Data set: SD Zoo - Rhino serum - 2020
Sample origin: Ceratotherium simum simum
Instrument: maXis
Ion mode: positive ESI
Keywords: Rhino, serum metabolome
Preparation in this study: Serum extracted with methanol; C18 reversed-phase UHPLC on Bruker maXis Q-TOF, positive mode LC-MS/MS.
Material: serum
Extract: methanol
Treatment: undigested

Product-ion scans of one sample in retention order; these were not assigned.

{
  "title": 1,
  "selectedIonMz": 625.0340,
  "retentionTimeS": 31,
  "productMz": [393.970, 415.972, 455.987, 475.995, 477.990, 540.006, 541.010, 558.018, 622.029, 623.032],
  "i": [24, 20, 22, 28, 50, 132, 20, 39, 1000, 183]
}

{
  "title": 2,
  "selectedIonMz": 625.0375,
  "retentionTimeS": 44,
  "productMz": [393.970, 455.987, 475.993, 477.989, 540.007, 558.015, 622.028, 623.031],
  "i": [28, 26, 26, 43, 122, 39, 1000, 193]
}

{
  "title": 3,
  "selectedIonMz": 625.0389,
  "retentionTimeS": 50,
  "productMz": [393.971, 455.987, 475.993, 477.989, 540.005, 558.016, 622.028, 623.032],
  "i": [28, 21, 25, 47, 123, 42, 1000, 184]
}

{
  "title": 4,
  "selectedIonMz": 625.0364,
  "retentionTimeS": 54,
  "productMz": [393.970, 413.977, 455.989, 475.993, 477.992, 540.006, 558.017, 622.029, 623.032],
  "i": [27, 20, 23, 28, 48, 124, 40, 1000, 185]
}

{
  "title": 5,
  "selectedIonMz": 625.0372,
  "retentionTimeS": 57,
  "productMz": [393.972, 455.986, 475.992, 477.988, 540.007, 558.019, 622.029, 623.032],
  "i": [28, 28, 28, 50, 124, 39, 1000, 198]
}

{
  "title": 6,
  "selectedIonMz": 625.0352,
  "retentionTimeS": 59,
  "productMz": [393.970, 415.973, 455.989, 475.992, 477.989, 540.006, 558.018, 622.029, 623.032],
  "i": [27, 20, 23, 24, 41, 118, 36, 1000, 190]
}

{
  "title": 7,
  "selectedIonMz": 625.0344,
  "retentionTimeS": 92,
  "productMz": [393.970, 455.988, 475.993, 477.989, 540.007, 558.018, 622.029, 623.032],
  "i": [22, 20, 28, 51, 119, 41, 1000, 195]
}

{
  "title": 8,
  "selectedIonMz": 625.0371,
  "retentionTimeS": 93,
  "productMz": [393.971, 455.989, 475.995, 477.989, 540.006, 558.016, 622.029, 623.033],
  "i": [30, 24, 24, 44, 123, 40, 1000, 187]
}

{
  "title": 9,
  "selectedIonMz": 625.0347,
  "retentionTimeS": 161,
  "productMz": [393.970, 413.978, 455.986, 475.993, 477.988, 540.007, 558.017, 622.029, 623.031],
  "i": [25, 20, 24, 27, 52, 127, 36, 1000, 192]
}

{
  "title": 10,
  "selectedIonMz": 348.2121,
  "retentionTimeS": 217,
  "productMz": [84.082, 123.116, 128.107, 167.017, 184.170, 185.173, 191.063],
  "i": [111, 47, 87, 25, 1000, 205, 89]
}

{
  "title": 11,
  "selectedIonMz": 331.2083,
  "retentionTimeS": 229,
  "productMz": [191.085, 217.094, 329.193, 331.210],
  "i": [57, 55, 108, 1000]
}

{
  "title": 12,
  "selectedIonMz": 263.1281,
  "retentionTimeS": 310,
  "productMz": [106.066, 107.073, 141.021, 247.098, 248.106, 263.128],
  "i": [44, 87, 41, 164, 387, 1000]
}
